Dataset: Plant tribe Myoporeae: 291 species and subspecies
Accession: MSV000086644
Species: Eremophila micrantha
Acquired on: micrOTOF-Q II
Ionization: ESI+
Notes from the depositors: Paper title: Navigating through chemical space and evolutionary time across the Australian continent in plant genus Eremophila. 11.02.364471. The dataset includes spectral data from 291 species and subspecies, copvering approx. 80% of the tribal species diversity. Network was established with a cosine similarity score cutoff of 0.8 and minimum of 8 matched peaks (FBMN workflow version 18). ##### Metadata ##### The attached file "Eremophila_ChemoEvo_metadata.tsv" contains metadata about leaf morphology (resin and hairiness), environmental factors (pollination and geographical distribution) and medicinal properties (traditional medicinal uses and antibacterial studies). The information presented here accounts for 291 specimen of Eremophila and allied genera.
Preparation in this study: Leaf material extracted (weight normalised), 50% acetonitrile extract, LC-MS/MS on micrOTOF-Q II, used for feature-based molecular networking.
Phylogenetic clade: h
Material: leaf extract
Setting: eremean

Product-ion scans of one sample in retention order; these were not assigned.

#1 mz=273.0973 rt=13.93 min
peak 271.134 3.6
peak 255.109 6.6
peak 194.062 4.0
peak 177.053 4.1
peak 172.129 4.1
peak 168.035 7.8
peak 167.034 45.1
peak 166.014 3.1
peak 141.053 5.1
peak 132.053 4.6
peak 131.049 28.3
peak 115.055 4.3
peak 106.071 14.3
peak 105.070 47.2
peak 103.054 18.1
peak 99.050 3.8
peak 95.078 4.1
peak 92.057 6.6
peak 91.054 100.0
peak 77.036 3.1
peak 65.040 3.8

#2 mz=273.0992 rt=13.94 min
peak 271.089 4.6
peak 195.076 6.3
peak 173.061 5.2
peak 169.046 7.8
peak 168.037 10.8
peak 167.034 49.3
peak 165.063 3.9
peak 153.050 6.6
peak 145.099 3.9
peak 141.048 6.9
peak 132.051 5.3
peak 131.051 24.2
peak 115.049 6.1
peak 107.082 4.5
peak 106.072 4.2
peak 105.070 38.5
peak 103.054 12.2
peak 92.060 7.1
peak 91.054 100.0
peak 67.054 5.0

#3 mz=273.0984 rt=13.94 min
peak 255.098 5.8
peak 177.051 4.1
peak 173.065 4.3
peak 169.068 3.6
peak 168.038 10.6
peak 167.032 48.9
peak 160.122 3.5
peak 153.058 5.5
peak 141.050 4.6
peak 132.054 4.9
peak 131.093 4.2
peak 131.050 17.8
peak 119.095 3.4
peak 115.051 5.5
peak 105.069 34.5
peak 103.053 13.6
peak 92.057 7.1
peak 91.055 100.0
peak 77.039 3.4

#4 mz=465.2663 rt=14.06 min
peak 400.246 5.6
peak 337.266 5.4
peak 271.234 8.4
peak 271.208 6.6
peak 254.208 5.8
peak 253.216 8.2
peak 236.202 8.9
peak 235.208 17.4
peak 217.205 9.1
peak 196.068 6.7
peak 195.067 44.7
peak 178.055 11.8
peak 177.056 100.0
peak 175.150 7.3
peak 163.108 5.2
peak 157.135 5.6
peak 153.145 5.2
peak 137.125 5.6
peak 121.099 7.0
peak 97.103 5.5
peak 83.089 8.8
peak 69.067 9.7

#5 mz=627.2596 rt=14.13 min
peak 537.165 100.0
peak 127.068 98.1

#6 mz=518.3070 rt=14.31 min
peak 500.318 11.5
peak 424.145 4.4
peak 373.993 3.8
peak 345.422 4.4
peak 187.120 3.8
peak 185.074 5.8
peak 184.071 100.0
peak 105.114 4.4
peak 104.108 76.2
peak 86.095 9.4
peak 60.080 6.7

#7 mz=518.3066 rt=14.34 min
peak 500.317 5.6
peak 258.106 6.4
peak 184.073 100.0
peak 125.002 2.7
peak 105.109 6.2
peak 104.108 81.7
peak 86.097 5.6

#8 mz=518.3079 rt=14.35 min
peak 500.315 5.6
peak 335.259 3.0
peak 258.137 2.6
peak 240.091 3.0
peak 185.075 5.8
peak 184.075 100.0
peak 163.017 3.3
peak 124.997 4.3
peak 104.107 80.0
peak 86.095 3.0

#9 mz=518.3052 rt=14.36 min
peak 500.333 5.3
peak 492.428 2.7
peak 485.312 3.2
peak 258.113 3.7
peak 185.080 3.9
peak 184.074 100.0
peak 161.136 2.6
peak 105.109 9.3
peak 104.107 75.4
peak 86.101 2.7

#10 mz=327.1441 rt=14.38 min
peak 309.150 14.0
peak 281.152 11.9
peak 271.100 18.4
peak 259.091 12.8
peak 257.082 31.6
peak 253.084 14.0
peak 249.188 5.6
peak 246.090 15.0
peak 245.081 32.0
peak 244.069 18.5
peak 241.082 22.9
peak 239.093 6.1
peak 233.077 5.6
peak 232.072 17.4
peak 231.063 100.0
peak 227.071 14.8
peak 225.087 7.9
peak 211.082 5.8
peak 121.101 9.6
peak 95.084 13.0
peak 83.013 35.6
peak 69.070 25.7

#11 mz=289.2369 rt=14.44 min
peak 215.176 31.7
peak 189.161 24.1
peak 161.131 26.2
peak 159.119 39.3
peak 149.130 32.6
peak 147.117 56.1
peak 145.102 25.2
peak 135.117 42.2
peak 133.102 35.9
peak 131.084 23.8
peak 123.117 35.8
peak 121.103 46.2
peak 119.086 34.9
peak 109.101 67.3
peak 107.087 69.1
peak 105.071 43.0
peak 95.086 66.1
peak 93.070 44.4
peak 91.055 19.7
peak 83.084 24.8
peak 81.069 100.0
peak 69.070 35.8

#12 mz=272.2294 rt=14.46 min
peak 175.148 3.0
peak 173.062 2.7
peak 168.037 9.8
peak 167.034 100.0
peak 165.055 3.5
peak 147.118 5.9
peak 145.100 3.3
peak 135.117 2.7
peak 133.102 3.4
peak 132.052 7.5
peak 131.049 47.6
peak 121.102 11.0
peak 119.084 3.3
peak 109.099 4.4
peak 107.085 6.6
peak 105.069 6.3
peak 103.054 13.1
peak 95.085 6.8
peak 93.069 6.2
peak 91.053 4.6
peak 81.069 17.2
peak 79.053 5.3
